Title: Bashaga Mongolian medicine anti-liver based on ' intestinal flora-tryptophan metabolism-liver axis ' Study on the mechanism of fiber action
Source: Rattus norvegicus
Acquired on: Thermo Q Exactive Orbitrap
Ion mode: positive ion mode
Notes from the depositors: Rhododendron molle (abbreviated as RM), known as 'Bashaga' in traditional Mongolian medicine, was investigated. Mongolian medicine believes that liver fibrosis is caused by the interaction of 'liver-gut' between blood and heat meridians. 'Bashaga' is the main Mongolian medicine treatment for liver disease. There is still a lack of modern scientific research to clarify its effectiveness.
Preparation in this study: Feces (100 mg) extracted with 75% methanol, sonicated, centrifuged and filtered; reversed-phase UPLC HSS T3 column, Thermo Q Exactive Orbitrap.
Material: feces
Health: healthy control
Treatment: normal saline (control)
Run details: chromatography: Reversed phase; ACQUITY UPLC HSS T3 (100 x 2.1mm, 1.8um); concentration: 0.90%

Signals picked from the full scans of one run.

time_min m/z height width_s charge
1.39 265.0009 3.3e6 8 -
1.43 265.1121 1.6e7 8 -
1.43 122.0717 7.5e6 8 -
1.43 148.0970 5.2e6 15 1
1.43 192.9798 4.7e6 8 -
1.43 289.0570 3.0e6 8 -
1.43 225.1236 3.0e6 14 1
1.43 244.1659 2.7e6 17 -
1.43 433.0200 2.5e6 8 -
1.43 104.0712 2.4e6 14 -
1.43 146.0815 2.3e6 12 -
1.46 118.0867 4.9e7 8 1
1.46 204.0870 1.4e7 19 1
1.46 360.1503 1.3e7 8 -
1.46 325.1132 1.1e7 10 -
1.46 132.1022 9.6e6 8 -
1.46 370.0834 9.3e6 8 2
1.46 443.0487 8.3e6 15 1
1.46 365.1058 7.6e6 10 1
1.46 146.1178 6.7e6 8 -
1.46 186.0764 5.4e6 12 1
1.46 145.0498 5.0e6 10 -
1.46 175.0716 4.6e6 10 -
1.46 127.0393 2.9e6 12 -
1.46 739.1589 2.9e6 6 -
1.46 541.6435 2.9e6 6 -
1.46 168.0658 2.8e6 12 -
1.46 144.0658 2.6e6 12 -
1.46 163.0603 2.6e6 12 -
1.46 160.0971 2.5e6 15 -
1.46 274.0516 2.3e6 8 -
1.49 116.0711 5.5e7 8 1
1.49 138.0552 8.6e6 12 1
1.49 222.0975 4.3e6 10 -
1.53 148.1334 4.2e8 9 1
1.53 141.0661 2.1e7 11 1
1.53 176.0920 5.0e6 11 1
1.53 130.0866 5.0e6 13 -
1.53 189.1236 4.6e6 11 1
1.53 290.1349 4.2e6 9 1
1.53 276.1193 4.2e6 11 1
1.53 219.0978 3.0e6 11 -
1.53 246.1087 2.7e6 11 -
1.53 190.1076 2.7e6 17 -
1.53 140.0708 2.5e6 11 -
1.53 202.0825 2.4e6 11 -
1.56 160.1334 4.1e6 11 -
1.56 266.1600 3.3e6 11 -
1.60 184.0720 2.9e6 15 1
1.67 128.9511 3.7e6 61 -
1.82 139.9636 3.2e6 21 1
1.82 131.9746 3.0e6 21 -
2.03 118.0867 2.5e7 13 1
2.03 174.0764 3.6e6 23 1
2.10 132.1022 8.7e6 11 1
2.10 160.1335 6.4e6 11 1
2.10 162.1127 2.3e6 11 -
2.13 136.0621 8.4e7 9 -
2.13 290.1349 1.3e7 13 1
2.13 186.0876 6.6e6 9 -
2.13 130.0866 2.6e6 11 1
2.17 113.0351 2.0e7 11 1
2.17 246.1339 6.6e6 13 1
2.17 264.1444 6.4e6 13 1
2.17 212.9596 4.8e6 8 -
2.17 238.1552 4.7e6 11 1
2.17 174.1128 3.1e6 13 1
2.20 155.0817 5.6e6 13 1
2.24 150.0586 2.3e7 11 1
2.24 133.0321 7.8e6 11 -
2.24 121.0401 2.3e6 11 -
2.28 124.0397 8.5e7 9 1
2.28 139.0504 2.8e7 11 1
2.31 112.0510 2.4e6 9 -
2.41 141.9589 7.6e7 21 1
2.41 159.9694 3.4e7 55 1
2.41 113.9642 3.1e7 69 1
2.41 182.9855 1.1e7 15 -
2.41 131.9746 4.9e6 38 -
2.41 139.9635 4.5e6 8 -
2.41 158.9616 4.0e6 21 -
2.41 130.9667 2.7e6 10 -
2.41 155.9747 2.3e6 12 -
2.45 176.1284 1.6e7 8 1
2.45 146.1178 5.2e6 10 -
2.45 160.0607 4.9e6 8 -
2.45 156.0658 3.4e6 14 -
2.45 363.1401 3.4e6 8 -
2.45 187.1080 3.0e6 8 -
2.45 166.0727 2.6e6 8 -
2.48 137.0461 1.1e8 8 1
2.48 153.0410 4.6e7 6 1
2.48 170.0815 1.5e7 8 1
2.48 230.1866 8.8e6 8 -
2.48 260.1245 8.1e6 8 1
2.48 259.1292 8.1e6 8 1
2.48 299.1605 6.9e6 8 1
2.48 192.1598 5.8e6 8 -
2.48 152.0709 5.2e6 8 -
2.48 234.1339 4.6e6 8 -
2.48 250.1552 4.6e6 8 -
2.48 247.1292 4.6e6 10 -
2.48 232.1546 4.1e6 8 -
2.48 230.1391 4.0e6 8 -
2.48 272.1244 3.4e6 10 -
2.48 188.0921 2.9e6 14 -
2.48 262.1289 2.7e6 8 -
2.48 244.1184 2.6e6 10 -
2.48 144.1022 2.5e6 10 -
2.48 227.1029 2.5e6 10 -
2.48 217.1186 2.4e6 10 -
2.52 182.0816 3.7e7 10 1
2.52 136.0760 1.5e7 10 1
2.52 165.0550 1.2e7 8 -
2.52 252.1094 5.9e6 10 -
2.52 136.0621 5.6e6 10 -
2.52 123.0445 4.3e6 13 -
2.52 268.1043 3.8e6 8 -
2.52 138.0552 3.2e6 13 -
2.52 147.0443 3.2e6 12 -
2.52 186.0764 2.6e6 15 -
2.52 260.1972 2.4e6 10 -
2.55 196.0972 6.7e7 8 -
2.55 152.0570 1.1e7 8 -
2.55 174.1241 1.1e7 8 -
2.55 209.1288 9.6e6 10 1
2.55 276.1081 8.4e6 10 1
2.55 184.0608 8.0e6 13 1
2.55 434.1896 6.0e6 8 1
2.55 261.1449 5.2e6 10 1
2.55 239.1393 3.4e6 15 1
2.55 230.1139 2.9e6 13 -
2.55 294.1187 2.3e6 8 -
2.55 172.1083 2.3e6 10 -
2.59 132.1023 1.3e8 8 1
2.62 150.0917 1.3e7 8 -
2.62 210.1128 8.9e6 10 1
2.62 215.1394 3.7e6 13 -
2.62 355.1868 2.6e6 13 1
2.62 180.1022 2.5e6 15 -
2.66 269.1499 6.0e6 10 -
2.66 324.1810 5.6e6 8 -
2.66 127.0506 5.4e6 10 -
2.66 217.1551 4.2e6 8 -
2.66 251.1393 2.3e6 19 -
2.69 279.1343 2.7e6 10 -
2.69 248.1145 2.7e6 8 -
2.73 120.0812 8.8e7 8 1
2.73 166.0866 8.7e7 8 1
2.73 226.1077 1.4e7 8 1
2.73 223.1444 9.9e6 8 1
2.73 336.1558 5.9e6 8 1
2.73 118.0656 2.7e6 11 -
2.76 220.1183 1.1e7 8 -
2.76 346.1653 7.3e6 6 1
2.76 283.1655 5.5e6 8 1
2.76 233.1499 3.8e6 8 -
2.76 128.1438 3.4e6 8 -
2.76 265.1551 2.8e6 13 1
2.76 189.1237 2.4e6 11 -
2.80 229.1550 1.0e7 13 1
2.83 271.1656 3.5e7 11 1
2.83 158.0815 3.1e6 8 -
2.83 206.0452 2.7e6 11 -
2.87 295.1657 2.3e7 8 1
2.87 162.0553 1.1e7 15 1
2.87 231.1707 6.5e6 13 1
2.87 208.0608 6.3e6 8 -
2.87 240.1234 5.3e6 8 1
2.90 188.0710 2.4e7 8 -
2.90 205.0976 8.8e6 11 -
2.90 311.1605 4.1e6 8 -
2.90 319.1657 2.6e6 13 1
2.90 146.0604 2.5e6 11 -
2.90 261.1449 2.3e6 11 -
2.94 325.1763 2.8e7 8 1
2.94 309.1814 5.8e6 11 1
2.94 310.1477 5.7e6 9 1
2.94 197.1289 4.2e6 11 -
2.94 297.1814 4.0e6 11 1
2.94 234.1242 3.6e6 9 -
2.94 237.1601 2.8e6 17 1
2.94 256.1911 2.3e6 9 -
2.94 335.1606 2.3e6 8 -
2.97 154.9905 3.2e7 55 1
2.97 180.1023 4.4e6 11 -
2.97 263.1393 3.8e6 13 1
2.97 169.9776 3.3e6 308 -
2.97 223.1081 2.4e6 11 -
2.97 220.1548 2.3e6 9 -
3.01 110.0206 1.3e7 25 -
3.01 144.0811 4.8e6 11 -
3.04 245.1863 4.5e6 13 1
3.08 208.0608 1.2e8 10 1
3.08 122.0968 3.2e7 8 1
3.08 190.0502 3.2e7 8 1
3.08 258.2067 1.4e7 8 -
3.08 275.1393 5.7e6 8 1
3.08 302.1966 4.7e6 8 1
3.08 278.1965 2.9e6 17 1
3.11 162.0552 9.0e7 8 1
3.11 172.5203 8.2e6 8 2
3.11 138.0552 7.0e6 8 -
3.11 303.0066 6.3e6 8 -
3.11 469.0335 5.5e6 6 -
3.11 231.1131 5.0e6 8 -
3.11 230.0427 4.0e6 8 -
3.11 134.0603 2.9e6 8 -
3.11 194.1179 2.8e6 8 -
3.11 322.2016 2.5e6 8 -
3.15 130.1594 3.3e8 10 1
3.15 279.1707 3.2e6 10 1
3.15 439.1868 3.2e6 10 -
3.18 269.1750 8.8e6 10 -
3.18 333.1337 2.8e6 8 -
3.22 235.1696 6.7e6 10 1
3.22 223.1696 3.9e6 8 -
3.22 253.1802 3.6e6 8 -
3.25 566.4283 1.9e7 8 1
3.25 135.1171 1.3e7 8 1
3.25 195.1383 7.6e6 8 -
3.25 227.1281 7.3e6 8 -
3.25 306.1914 5.6e6 10 -
3.25 179.0706 5.5e6 8 -
3.25 213.1489 5.1e6 8 -
3.25 365.2328 4.9e6 10 1
3.25 163.1120 4.7e6 10 -
3.25 191.1070 4.2e6 10 -
3.25 340.0847 4.1e6 8 -
3.25 209.1176 4.0e6 10 -
3.25 637.2871 3.4e6 8 1
3.25 121.1016 3.2e6 10 -
3.25 336.2384 2.8e6 8 -
3.25 251.1645 2.4e6 13 1
3.25 177.1278 2.3e6 8 -
3.29 588.4101 1.3e7 8 1
3.29 283.7178 5.9e6 8 2
3.29 245.1863 4.2e6 10 -
3.29 118.0656 2.9e6 13 -
3.29 462.2891 2.5e6 6 -
3.32 396.8019 4.1e7 8 2
3.32 192.0658 3.9e7 8 1
3.32 679.5118 3.6e7 8 1
3.32 146.0603 3.2e7 10 1
3.32 340.2598 3.1e7 8 2
3.32 701.4936 2.9e7 8 1
3.32 792.5957 2.3e7 6 1
3.32 814.5776 2.1e7 6 1
3.32 193.1227 6.7e6 8 1
3.32 468.3076 5.4e6 10 1
3.32 133.1015 2.9e6 15 1
3.32 128.0499 2.7e6 10 -
3.36 453.3441 1.9e7 8 2
3.36 509.8863 5.8e6 8 2
3.36 211.1332 4.4e6 10 1
3.36 174.0553 3.7e6 8 -
3.36 179.1070 3.5e6 10 -
3.36 225.1126 3.2e6 10 -
3.46 110.0206 2.9e7 8 -
3.46 164.0708 1.4e7 8 1
3.46 218.2118 1.2e7 8 -
3.46 364.2333 6.1e6 8 -
3.46 110.5223 2.4e6 8 -
3.50 595.3494 7.7e7 11 1
3.50 180.1022 4.9e6 17 1
3.50 452.3121 4.9e6 8 1
3.50 281.1175 4.5e6 6 -
3.50 262.2380 4.4e6 8 -
3.50 593.3338 4.4e6 11 1
3.50 209.1176 2.5e6 8 -
3.53 177.0550 6.1e6 13 1
3.53 305.1863 4.4e6 11 -
3.53 591.3181 2.6e6 8 -
3.57 295.0969 4.4e6 8 1
3.60 313.1074 6.0e6 13 1
3.60 233.1540 5.9e6 11 1
3.60 172.2063 4.5e6 9 -
3.60 422.2755 3.6e6 9 -
3.60 309.2064 3.1e6 23 1
3.64 381.3116 1.0e7 9 -
3.64 197.1176 5.2e6 9 -
3.64 244.2275 4.1e6 9 -
3.64 293.2114 3.7e6 23 1
3.64 369.2256 3.5e6 13 1
3.64 237.1852 3.5e6 9 1
3.64 393.2752 3.0e6 9 -
3.64 311.2220 2.8e6 13 1
3.67 441.2025 7.9e6 7 1
3.67 299.1282 3.8e6 9 -
3.67 401.3380 3.6e6 13 1
3.67 299.0918 2.5e6 9 -
3.71 377.2803 4.2e6 15 1
3.75 148.0759 1.1e7 9 1
3.75 367.2101 2.4e6 21 1
3.78 395.2908 3.0e7 9 1
3.78 246.2431 1.1e7 9 -
3.78 315.1230 6.1e6 9 -
3.82 399.3222 5.2e6 9 -
3.82 130.0655 4.4e6 9 -
3.82 176.0709 3.6e6 9 -
3.82 146.0603 3.4e6 9 -
3.82 290.2692 3.2e6 9 -
3.82 405.2640 2.7e6 13 1
3.85 345.2427 4.4e6 11 1
3.85 327.2320 4.3e6 11 1
3.89 379.2957 1.0e8 9 1
3.89 383.3270 1.2e7 9 1
3.89 361.2851 3.6e6 11 1
3.89 365.3165 2.7e6 6 -
3.89 351.2532 2.6e6 9 -
3.93 359.3270 2.5e6 11 -
3.96 200.2375 1.6e9 9 1
3.96 462.4631 5.7e6 6 -
3.96 180.1021 5.4e6 9 -
3.96 201.2355 4.3e6 6 -
3.96 435.4442 4.1e6 6 -
3.96 305.1860 2.3e6 9 -
4.00 389.2687 1.9e7 9 1
4.00 371.2583 1.2e7 9 1
4.00 353.2476 5.9e6 9 1
4.00 427.2670 4.6e6 11 1
4.00 442.3166 2.9e6 6 -
4.00 407.2794 2.7e6 11 1
4.03 363.2531 2.5e6 11 -
4.03 401.3376 2.4e6 6 -
4.03 269.1173 2.3e6 6 -
4.07 307.2018 5.8e7 6 1
4.07 110.0205 1.1e7 80 -
4.07 329.1837 8.3e6 6 1
4.07 164.1073 4.1e6 9 -
4.07 182.1179 3.4e6 6 -
4.10 130.0654 3.1e6 9 -
4.10 190.0865 2.8e6 6 -
4.14 381.3113 2.7e7 9 1
4.14 385.3426 9.7e6 11 1
4.14 297.2427 3.7e6 9 1
4.14 279.2321 3.7e6 9 1
4.25 295.2270 2.7e6 26 1
4.29 243.1019 3.8e6 6 -
4.29 249.1852 3.8e6 11 1
4.32 373.2740 5.0e7 9 1
4.32 355.2634 3.3e7 9 1
4.32 391.2847 5.3e6 9 1
4.32 337.2528 3.4e6 9 1
4.32 285.6646 2.3e6 9 -
4.36 274.2743 1.1e8 9 1
4.36 299.1281 9.8e6 9 1
4.36 281.1174 5.6e6 9 1
4.39 318.3006 2.5e7 6 1
4.39 230.2481 5.6e6 6 -
4.39 177.0549 5.5e6 9 -
4.39 250.1124 2.9e6 6 -
4.39 334.2954 2.8e6 6 1
4.43 228.2689 1.3e7 9 1
4.43 290.2692 1.0e7 9 1
4.43 261.1488 7.7e6 9 -
4.43 275.1280 3.4e6 6 -
4.43 362.3267 2.3e6 9 -
4.46 209.1539 3.5e6 11 1
4.46 595.3492 2.5e6 15 1
4.46 326.1053 2.4e6 9 1
4.50 279.2321 7.6e6 13 1
4.50 297.2427 7.2e6 13 1
4.50 167.1433 6.3e6 9 -
4.50 355.2460 5.6e6 13 1
4.50 185.1539 5.0e6 9 1
4.50 149.1328 3.8e6 9 1
4.50 358.1686 3.2e6 6 -
4.53 329.2477 5.6e6 9 1
4.53 482.3305 2.7e6 9 1
4.53 442.3016 2.3e6 9 1
4.57 387.3584 3.3e6 9 1
4.61 302.2692 8.1e6 9 1
4.61 391.2846 2.6e6 9 1
4.64 102.0344 4.6e6 262 -
4.75 242.2844 3.2e6 11 1
4.86 389.2690 3.3e6 11 1
4.90 457.3317 4.2e6 13 1
4.90 423.3222 2.5e6 9 1
4.94 353.2303 2.3e6 17 1
4.97 256.3000 2.5e6 9 1
5.01 500.3433 2.8e6 11 1
5.04 330.2641 7.2e6 9 1
5.12 139.9881 3.2e6 146 -
5.15 375.2895 1.4e7 9 1
5.15 367.3321 3.5e6 9 1
5.19 302.3055 1.4e7 6 1
5.19 318.3003 2.5e6 13 1
5.23 270.3157 6.9e7 11 1
5.30 357.2789 6.5e8 9 1
5.30 339.2684 2.0e7 9 1
5.30 221.1537 1.6e7 9 1
5.30 161.1326 7.7e6 9 1
5.30 275.2007 6.0e6 9 1
5.30 175.1483 3.5e6 9 1
5.30 321.2578 3.1e6 9 1
5.30 135.1170 3.1e6 9 -
5.30 243.2109 3.0e6 9 1
5.30 288.2898 2.8e6 13 1
5.30 247.1694 2.8e6 9 1
